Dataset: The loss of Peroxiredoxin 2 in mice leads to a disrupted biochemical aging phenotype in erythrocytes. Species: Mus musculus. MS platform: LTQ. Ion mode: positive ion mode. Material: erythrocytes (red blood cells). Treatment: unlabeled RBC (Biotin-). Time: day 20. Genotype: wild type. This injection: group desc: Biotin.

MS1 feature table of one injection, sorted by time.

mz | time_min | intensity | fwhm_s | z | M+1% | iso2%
412.0 | 4.93 | 4.1e4 | 3 | - | - | -
398.3 | 4.93 | 1.7e4 | 2 | - | - | -
510.0 | 4.93 | 1.2e4 | 3 | - | - | -
634.3 | 4.93 | 1.0e4 | 2 | - | - | -
503.3 | 4.93 | 7.9e4 | 3 | 1 | 37 | -
267.2 | 4.93 | 3.8e4 | 4 | - | - | -
262.1 | 4.93 | 3.6e4 | 4 | - | - | -
659.0 | 4.93 | 1.9e4 | 4 | - | - | -
519.2 | 4.93 | 1.9e4 | 4 | - | - | -
263.1 | 4.93 | 1.9e4 | 10 | - | - | -
481.1 | 4.93 | 1.7e4 | 5 | - | - | -
467.6 | 4.93 | 1.7e4 | 5 | - | - | -
805.1 | 4.93 | 1.5e4 | 5 | - | - | -
497.5 | 4.93 | 1.3e4 | 7 | - | - | -
510.4 | 4.93 | 1.2e4 | 6 | - | - | -
430.3 | 4.93 | 1.2e4 | 6 | - | - | -
828.7 | 4.93 | 1.1e4 | 3 | - | - | -
477.3 | 4.93 | 1.1e4 | 5 | - | - | -
494.2 | 4.93 | 1.1e4 | 4 | - | - | -
304.2 | 4.94 | 7.5e4 | 2 | - | - | -
498.2 | 4.94 | 6.2e4 | 2 | 1 | 30 | -
305.3 | 4.94 | 3.2e4 | 2 | - | - | -
333.1 | 4.94 | 2.8e4 | 2 | - | - | -
648.0 | 4.94 | 1.7e4 | 3 | - | - | -
485.3 | 4.94 | 1.6e4 | 9 | - | - | -
670.8 | 4.94 | 1.3e4 | 4 | - | - | -
524.7 | 4.94 | 1.0e4 | 3 | - | - | -
377.3 | 4.95 | 8.2e4 | 2 | 1 | 26 | 15
586.2 | 4.95 | 6.6e4 | 3 | 1 | 25 | -
402.4 | 4.95 | 5.7e4 | 2 | - | - | -
591.4 | 4.95 | 5.7e4 | 2 | - | - | -
332.0 | 4.95 | 4.4e4 | 3 | - | - | -
403.2 | 4.95 | 4.1e4 | 2 | - | - | -
357.1 | 4.95 | 2.8e4 | 3 | - | - | -
408.4 | 4.95 | 2.8e4 | 10 | - | - | -
635.5 | 4.95 | 2.1e4 | 6 | - | - | -
275.3 | 4.95 | 1.6e4 | 4 | - | - | -
358.3 | 4.95 | 1.3e4 | 4 | - | - | -
356.1 | 4.95 | 7.0e4 | 2 | - | - | -
399.3 | 4.95 | 5.7e4 | 2 | - | - | -
